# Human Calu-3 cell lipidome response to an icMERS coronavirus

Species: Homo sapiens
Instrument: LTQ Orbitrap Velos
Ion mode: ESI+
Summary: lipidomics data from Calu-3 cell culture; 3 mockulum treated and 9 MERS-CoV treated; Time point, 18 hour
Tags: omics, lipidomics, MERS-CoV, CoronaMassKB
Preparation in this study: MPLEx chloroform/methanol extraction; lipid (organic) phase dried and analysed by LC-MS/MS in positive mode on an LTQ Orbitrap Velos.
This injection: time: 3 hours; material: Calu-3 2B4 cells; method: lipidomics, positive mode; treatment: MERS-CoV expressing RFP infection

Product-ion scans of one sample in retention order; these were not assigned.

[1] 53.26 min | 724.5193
strong (>30%): 360.287 364.301 365.266 366.252
medium (5-30%): 359.288 361.282 705.606 706.571
weak (<5%): 267.233 599.552

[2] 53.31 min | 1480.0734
strong (>30%): 184.074
medium (5-30%): 125.000 185.077
weak (<5%): 104.984 255.959 286.138 359.751 468.866 523.069 593.216 597.698 616.164 1201.704 1258.830

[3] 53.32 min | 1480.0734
strong (>30%): 720.736 721.633 722.678 758.678 759.666 760.616
medium (5-30%): 723.617 734.638 735.661 761.730 773.751 774.635 775.816 1422.137

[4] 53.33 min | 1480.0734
strong (>30%): 720.648 721.642 722.646 758.639 759.669 760.641
medium (5-30%): 734.781 735.726 736.735 772.582 773.724 774.739 943.748 1421.000

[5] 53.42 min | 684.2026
strong (>30%): 221.085 341.018 355.070 359.029
medium (5-30%): 149.045 207.033 225.043 239.095 266.999 281.051 285.010 299.062 400.985 429.089

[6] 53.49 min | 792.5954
strong (>30%): 184.050 607.696 650.700 651.643
medium (5-30%): 605.704 606.741 649.684
weak (<5%): 652.316

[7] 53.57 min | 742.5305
strong (>30%): 184.073
medium (5-30%): 146.982 313.274 314.277 315.280 537.488 559.470 601.511 683.463
weak (<5%): 95.085 204.183 599.506 600.506 742.536

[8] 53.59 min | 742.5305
strong (>30%): 601.607 683.545
medium (5-30%): 184.020 599.652 600.698
weak (<5%): 559.569

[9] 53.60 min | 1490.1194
strong (>30%): 732.561 758.576
medium (5-30%): 746.592 772.598 915.617 1431.080
weak (<5%): 784.672 941.729

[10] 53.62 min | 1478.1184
strong (>30%): 720.647 721.646 758.665 759.677
medium (5-30%): 734.740 735.689 772.660 773.742 941.803 942.741 1420.130
weak (<5%): 746.659 903.786 904.756

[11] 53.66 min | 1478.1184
strong (>30%): 720.660 758.684
medium (5-30%): 734.667 772.680 903.702 941.803 1419.233
weak (<5%): 746.722

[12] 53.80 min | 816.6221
strong (>30%): 631.696
medium (5-30%): 605.648 629.748 630.812 675.630 718.617 757.654 758.686
weak (<5%): 184.079 617.603 798.735

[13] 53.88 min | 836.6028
strong (>30%): 183.999 651.655
medium (5-30%): 185.015
weak (<5%): 186.086 749.598 754.722

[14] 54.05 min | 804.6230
strong (>30%): 184.074 605.551 621.486 649.519
medium (5-30%): 102.055 146.982 265.253 599.503 745.478
weak (<5%): 95.085 198.089 267.269 339.290 744.505

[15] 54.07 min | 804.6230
strong (>30%): 605.598
medium (5-30%): 649.559 745.526 746.609
weak (<5%): 183.959 621.630

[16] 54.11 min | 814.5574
strong (>30%): 629.601
medium (5-30%): 754.552 755.518
weak (<5%): 183.969 207.924 628.758 716.599 726.679 753.613

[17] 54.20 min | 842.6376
strong (>30%): 657.636 783.567
medium (5-30%): 184.037 655.629 656.788 659.642 701.573 784.735
weak (<5%): 631.691 744.668 782.462 824.745

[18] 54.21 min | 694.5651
strong (>30%): 184.073
medium (5-30%): 125.000 185.077 186.078

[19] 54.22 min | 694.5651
strong (>30%): 184.017
medium (5-30%): 185.002 185.980

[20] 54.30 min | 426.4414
strong (>30%): 409.500
medium (5-30%): 111.139 123.119 161.052 179.077 189.123 273.122 306.262 363.195 367.272 370.308 384.270 390.352 398.310

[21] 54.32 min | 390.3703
strong (>30%): 292.300 390.371
weak (<5%): 137.117 166.859 194.920 237.843 308.104 319.710 323.177 330.961 341.962

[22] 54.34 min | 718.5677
strong (>30%): 184.074
medium (5-30%): 185.077 718.571
weak (<5%): 186.078

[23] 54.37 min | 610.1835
strong (>30%): 221.084 355.070
medium (5-30%): 147.066 149.045 239.095 266.999 281.051 285.010 299.062 400.985 415.037
weak (<5%): 326.966 344.977 418.996

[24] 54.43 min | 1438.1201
strong (>30%): 692.588 746.592
medium (5-30%): 690.562 691.628 706.585 747.647 760.628 929.728 1379.117
weak (<5%): 875.709

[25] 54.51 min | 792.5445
strong (>30%): 651.651
medium (5-30%): 184.015 607.673
weak (<5%): 606.670

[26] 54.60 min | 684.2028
strong (>30%): 149.045 221.084 341.018 355.070 359.029
medium (5-30%): 147.066 225.043 239.095 266.999 281.051 285.010 299.061 400.984 429.088

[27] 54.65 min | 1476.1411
strong (>30%): 692.635 784.653
medium (5-30%): 691.798 706.615 716.642 717.665 718.661 758.621 759.653 760.653 772.652 798.655 967.716 1417.191

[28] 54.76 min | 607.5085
strong (>30%): 279.251
medium (5-30%): 265.310 309.195 551.411 589.589
weak (<5%): 135.014 149.146 185.157 199.149 227.189 267.252 277.347 281.321 291.256

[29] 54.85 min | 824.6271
strong (>30%): 184.074
medium (5-30%): 185.077 366.338 464.315
weak (<5%): 96.872 108.022 123.003 125.001 157.027 687.619 731.914 754.664

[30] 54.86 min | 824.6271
strong (>30%): 464.386 639.693
medium (5-30%): 184.008 184.940 611.617 625.645 641.590 723.577 726.728 742.699 765.705 766.741 806.730
weak (<5%): 627.733

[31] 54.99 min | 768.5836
strong (>30%): 184.043
medium (5-30%): 185.049 527.454 627.646 709.545
weak (<5%): 186.033 526.425 528.505 585.582 626.638 670.578

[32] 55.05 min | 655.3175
strong (>30%): 281.322 340.049 637.704 638.472
medium (5-30%): 341.402 369.350 371.387 531.648 636.633
weak (<5%): 215.108 313.156 556.566 595.706 619.684

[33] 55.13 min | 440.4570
strong (>30%): 384.308 422.445 423.322
medium (5-30%): 163.196 272.187 286.312 291.173 329.338 383.100 397.281 398.330 404.352 431.923
weak (<5%): 380.344

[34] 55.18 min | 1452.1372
strong (>30%): 718.709 734.668
medium (5-30%): 717.891 732.702 748.693 917.741
weak (<5%): 716.719 719.656 735.684 901.776 1393.206

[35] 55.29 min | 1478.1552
strong (>30%): 718.617 760.660
medium (5-30%): 732.676 734.648 735.651 743.705 744.676 774.662 943.707 1419.148
weak (<5%): 742.666 748.633 901.691 917.690

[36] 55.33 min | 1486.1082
strong (>30%): 718.648 768.691
medium (5-30%): 717.836 732.679 742.635 744.768 758.680 782.666 901.712 951.734
weak (<5%): 521.560 693.099 719.703 762.802

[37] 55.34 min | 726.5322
strong (>30%): 362.303 364.284 365.260 366.247 708.602
medium (5-30%): 361.257 363.303 667.529 707.579
weak (<5%): 266.289 601.640

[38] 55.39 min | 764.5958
strong (>30%): 184.073 185.077 186.078
medium (5-30%): 187.081
weak (<5%): 125.000

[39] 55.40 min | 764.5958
strong (>30%): 184.001 184.991 185.986
medium (5-30%): 186.969 705.635

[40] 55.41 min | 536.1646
strong (>30%): 149.045 281.051 299.062 415.037
medium (5-30%): 147.066 167.056 221.085 223.064 326.966 341.018 344.977 359.029
weak (<5%): 225.043 239.095

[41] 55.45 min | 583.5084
strong (>30%): 279.255 565.593
medium (5-30%): 201.116 203.163 261.293 267.255 269.240 271.310 277.302 285.242 287.247 491.563 509.605 547.622

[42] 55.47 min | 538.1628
strong (>30%): 149.045 281.051 282.052 283.049 299.062 301.059 417.035
medium (5-30%): 147.066 151.042 221.084 300.062 328.963 343.015 346.974

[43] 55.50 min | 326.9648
strong (>30%): 326.966
weak (<5%): 98.984 311.942

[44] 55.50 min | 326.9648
strong (>30%): 251.011
medium (5-30%): 174.886 266.872 309.234

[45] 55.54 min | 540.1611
strong (>30%): 149.045 151.042 281.051 283.049 284.049 285.046 301.059 303.056 419.033
medium (5-30%): 282.052 299.062 302.059 417.034 418.035

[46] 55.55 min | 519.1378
strong (>30%): 149.045 281.051 299.062
medium (5-30%): 147.066 167.056 221.085 223.064 225.044 326.966 341.020 344.977 415.038
weak (<5%): 359.030 407.349

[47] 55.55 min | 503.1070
strong (>30%): 149.045 281.051 299.062 326.966 344.977
medium (5-30%): 147.066 167.055 221.084 239.095 341.018 359.029 415.037
weak (<5%): 283.031 324.986

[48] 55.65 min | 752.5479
strong (>30%): 364.338 365.316 366.330 388.361 389.378 390.341 391.346 734.616
medium (5-30%): 361.382 362.333 363.352 387.357 392.353 611.670

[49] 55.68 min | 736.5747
strong (>30%): 184.073
medium (5-30%): 185.077 186.078
weak (<5%): 736.577

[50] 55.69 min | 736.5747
strong (>30%): 183.988 184.961
medium (5-30%): 185.971

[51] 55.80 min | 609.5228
strong (>30%): 279.253 355.071
medium (5-30%): 281.109 305.330 371.111 577.221 591.672
weak (<5%): 213.169 221.038 267.147 285.156 287.345 311.225 517.449

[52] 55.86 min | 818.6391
strong (>30%): 184.028 760.725
medium (5-30%): 552.413 633.705 677.761 759.723
weak (<5%): 605.676 631.799 632.817 695.690 720.720 758.896 782.897 800.821

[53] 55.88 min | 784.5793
strong (>30%): 724.656 725.531
medium (5-30%): 184.001 600.600 601.594 723.986
weak (<5%): 599.703

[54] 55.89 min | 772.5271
strong (>30%): 183.989 729.505
medium (5-30%): 184.971 631.562 649.587
weak (<5%): 386.244 412.278 507.349 730.140

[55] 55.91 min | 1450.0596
strong (>30%): 364.297 700.586 701.653 750.594 751.652
medium (5-30%): 387.297 390.294 609.657 610.703 690.739 727.670 760.775 972.951 973.886

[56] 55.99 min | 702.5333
strong (>30%): 364.266 365.268 366.260
medium (5-30%): 337.256 338.264 339.270 561.574 684.588
weak (<5%): 363.316 390.260 391.292

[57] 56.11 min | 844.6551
strong (>30%): 659.695 785.613 786.679
medium (5-30%): 183.981 661.636 703.642 784.669 826.745
weak (<5%): 588.289 645.640 657.712 679.698 721.618 808.685

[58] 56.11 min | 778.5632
strong (>30%): 387.289 388.293 389.296
medium (5-30%): 184.073 293.303 390.276 391.280 392.283 719.508
weak (<5%): 95.085 197.779 266.186 292.303 294.310

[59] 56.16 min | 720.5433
strong (>30%): 184.073
medium (5-30%): 185.077 186.078 579.526

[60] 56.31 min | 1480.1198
strong (>30%): 692.596 693.590 718.682 719.756 720.719 732.516 748.730 760.678 761.798 762.693
medium (5-30%): 733.542 734.743 746.859 788.799
